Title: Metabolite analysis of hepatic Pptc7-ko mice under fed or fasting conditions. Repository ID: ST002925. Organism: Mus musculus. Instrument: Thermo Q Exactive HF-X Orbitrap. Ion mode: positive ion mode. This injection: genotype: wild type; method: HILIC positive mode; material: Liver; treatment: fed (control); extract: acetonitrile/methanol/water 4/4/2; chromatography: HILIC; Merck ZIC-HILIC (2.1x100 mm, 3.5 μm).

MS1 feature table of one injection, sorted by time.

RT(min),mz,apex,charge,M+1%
9.89,128.0707,2.1e5,-,-
9.90,144.9822,1.8e6,1,5
9.90,190.0257,5.4e5,-,-
9.90,116.1073,4.8e5,1,9
9.90,153.0329,4.7e5,-,-
9.91,83.0610,2.3e6,-,-
9.91,74.0971,1.3e6,-,-
9.91,261.1446,8.9e5,-,-
9.91,124.0871,7.1e5,-,-
9.91,101.0715,4.7e5,-,-
9.92,86.0970,6.4e5,-,-
9.93,313.1394,5.0e5,1,14
9.93,186.1125,4.4e5,-,-
9.96,269.0397,7.4e5,1,10
9.96,173.0210,2.2e5,-,-
9.97,359.1037,9.1e5,1,11
9.97,157.0972,4.5e5,-,-
9.97,291.0216,3.2e5,-,-
9.97,111.0557,2.9e5,-,-
9.97,381.0857,2.5e5,-,-
9.98,132.0769,2.1e6,1,4
9.98,148.0968,1.9e6,1,7
9.98,157.0609,1.3e6,-,-
9.98,808.1467,7.3e5,1,31
9.98,119.0899,6.7e5,-,-
9.98,241.0295,5.0e5,-,-
9.98,406.1320,2.3e5,1,17
9.98,830.1286,2.2e5,1,29
9.99,136.0619,2.6e6,1,5
9.99,211.1053,1.6e6,1,9
9.99,588.1106,8.5e5,1,21
9.99,315.1088,7.0e5,1,16
9.99,780.5516,6.7e5,1,51
9.99,114.0666,6.0e5,-,-
9.99,828.5514,4.8e5,1,44
9.99,100.0763,3.9e5,-,-
9.99,84.0814,3.8e5,-,-
9.99,804.5519,3.7e5,1,49
9.99,145.0973,3.0e5,-,-
9.99,126.0916,2.3e5,-,-
9.99,518.3223,2.2e5,1,34
10.00,97.0765,2.2e5,-,-
10.03,390.0763,3.5e5,-,-
10.03,85.0287,2.8e5,-,-
10.03,460.2694,2.5e5,1,34
10.04,157.1700,6.3e5,-,-
10.04,473.2649,3.7e5,-,-
10.04,129.1024,2.9e5,-,-
10.05,368.0945,2.4e6,1,14
10.05,169.9858,1.1e6,-,-
10.05,305.0471,8.9e5,-,-
10.05,102.0918,6.6e5,1,5
10.05,358.2225,4.1e5,-,-
10.05,211.0125,3.5e5,-,-
10.05,164.0740,3.3e5,-,-
10.05,420.0151,2.8e5,-,-
10.05,147.0474,2.4e5,-,-
10.06,138.0582,1.4e6,-,-
10.06,161.0921,8.0e5,-,-
10.06,329.0776,5.6e5,-,-
10.06,206.1019,2.4e5,-,-
10.06,174.0872,2.4e5,-,-
10.06,156.0768,2.2e5,-,-
10.07,307.0956,1.2e6,1,13
10.07,246.0218,7.0e5,-,-
10.07,147.0222,4.4e5,-,-
10.07,330.0098,3.9e5,-,-
10.07,191.1025,2.8e5,-,-
10.07,250.0511,2.3e5,-,-
10.07,278.1234,2.2e5,-,-
10.08,212.0950,2.4e6,-,-
10.08,234.0769,1.6e6,-,-
10.08,189.0306,9.2e5,-,-
10.08,775.0741,8.4e5,-,-
10.08,774.0784,5.9e5,-,-
10.08,86.0970,5.3e5,-,-
10.08,413.9973,3.0e5,-,-
10.08,318.3003,2.1e5,-,-
10.09,126.1134,2.6e6,-,-
10.09,163.9778,5.8e5,-,-
10.09,149.9997,4.7e5,-,-
10.09,125.3037,2.4e5,-,-
10.09,80.9643,2.2e5,-,-
10.10,125.9299,2.8e6,-,-
10.10,203.9328,2.0e6,-,-
10.10,204.3114,2.0e6,-,-
10.10,648.0628,8.1e5,-,-
10.10,126.1160,5.4e5,-,-
10.10,204.3166,3.8e5,-,-
10.10,144.0519,3.4e5,-,-
10.10,270.0101,3.4e5,-,-
10.10,539.0216,3.2e5,-,-
10.10,395.0248,3.2e5,-,-
10.10,700.5770,2.7e5,-,-
10.11,773.0773,2.8e6,-,-
10.11,504.0647,6.1e5,-,-
10.11,273.0184,3.7e5,-,-
10.11,697.1012,3.6e5,-,-
10.11,354.0787,3.2e5,-,-
10.11,699.5783,3.1e5,-,-
10.11,198.0431,2.2e5,-,-
10.12,125.6772,1.1e6,-,-
10.12,126.3687,1.1e6,-,-
10.12,145.0444,6.3e5,-,-
10.12,505.0587,5.0e5,-,-
10.12,149.0380,4.9e5,-,-
10.12,80.9645,4.0e5,-,-
10.12,393.0773,3.9e5,-,-
10.12,168.0480,3.6e5,-,-
10.12,884.6225,3.3e5,-,-
10.12,255.0282,2.6e5,-,-
10.12,769.1209,2.3e5,-,-
10.13,127.0190,2.5e6,-,-
10.13,688.5877,5.6e5,2,62
10.14,518.0928,1.6e6,-,-
10.14,813.6028,7.3e5,1,59
10.14,630.0741,6.0e5,-,-
10.14,126.3705,4.8e5,-,-
10.14,755.0903,4.3e5,-,-
10.14,938.6173,4.1e5,-,-
10.14,876.6104,4.1e5,1,64
10.14,814.1035,3.3e5,2,131
10.14,149.0073,2.7e5,-,-
10.15,275.0693,7.1e5,-,-
10.15,125.6755,4.6e5,-,-
10.16,203.9375,1.2e6,-,-
10.16,407.2387,2.3e5,-,-
10.17,144.1020,1.4e6,-,-
10.17,663.1189,1.4e6,-,-
10.17,203.4088,8.3e5,-,-
10.17,204.8414,8.2e5,-,-
10.17,788.1323,7.4e5,-,-
10.17,310.1129,2.8e5,-,-
10.17,665.1157,2.1e5,-,-
10.18,145.0495,2.1e6,-,-
10.18,126.0551,8.2e5,-,-
10.18,538.1040,5.0e5,-,-
10.18,146.0924,3.8e5,-,-
10.18,100.1122,3.8e5,-,-
10.18,130.0500,2.4e5,-,-
10.19,226.1051,2.2e6,-,-
10.19,413.0895,1.5e6,-,-
10.19,282.1001,8.5e5,-,-
10.19,388.0568,7.2e5,-,-
10.19,560.0863,6.4e5,-,-
10.19,266.0551,6.3e5,-,-
10.19,252.0539,5.7e5,-,-
10.19,295.1289,5.5e5,-,-
10.19,202.6435,4.7e5,-,-
10.19,825.1701,3.4e5,-,-
10.19,308.0909,2.3e5,-,-
10.19,380.1660,2.2e5,-,-
10.20,204.8380,1.0e6,-,-
10.20,203.4120,1.0e6,-,-
10.20,132.1019,9.0e5,-,-
10.20,102.0917,8.1e5,-,-
10.20,366.1325,6.0e5,-,-
10.20,861.1615,5.2e5,-,-
10.20,205.6189,4.5e5,-,-
10.20,144.0655,3.6e5,-,-
10.20,141.0658,3.5e5,-,-
10.20,326.0306,3.2e5,-,-
10.20,182.0317,3.1e5,-,-
10.21,367.1497,1.1e6,-,-
10.21,597.1246,6.1e5,-,-
10.21,596.0769,5.5e5,-,-
10.21,547.1818,5.0e5,-,-
10.21,287.7549,3.5e5,-,-
10.21,672.1956,3.5e5,-,-
10.21,288.3901,3.3e5,-,-
10.21,862.2090,3.0e5,-,-
10.21,318.3003,2.2e5,-,-
10.22,168.0325,2.0e6,-,-
10.22,134.1176,1.6e6,1,9
10.22,596.2169,1.3e6,1,28
10.22,161.0921,1.1e6,-,-
10.22,160.1081,9.9e5,-,-
10.22,346.2224,8.7e5,-,-
10.22,117.0661,7.2e5,-,-
10.22,722.1383,3.9e5,-,-
10.22,217.1546,3.9e5,-,-
10.22,164.0918,2.4e5,-,-
10.22,113.1076,2.3e5,-,-
10.23,104.0711,1.3e6,-,-
10.23,188.1029,1.3e6,-,-
10.23,157.0609,1.0e6,-,-
10.23,81.0454,1.0e6,-,-
10.23,104.9927,1.0e6,-,-
10.23,284.0800,7.8e5,-,-
10.23,297.1058,6.3e5,-,-
10.23,122.0715,5.7e5,-,-
10.23,117.0742,3.0e5,-,-
10.23,275.1237,2.7e5,-,-
10.23,189.1235,2.7e5,-,-
10.23,134.0270,2.5e5,-,-
10.23,250.0740,2.4e5,-,-
10.23,88.0221,2.1e5,-,-
10.23,235.1290,2.1e5,-,-
10.24,105.1108,1.1e6,-,-
10.24,337.1074,6.0e5,-,-
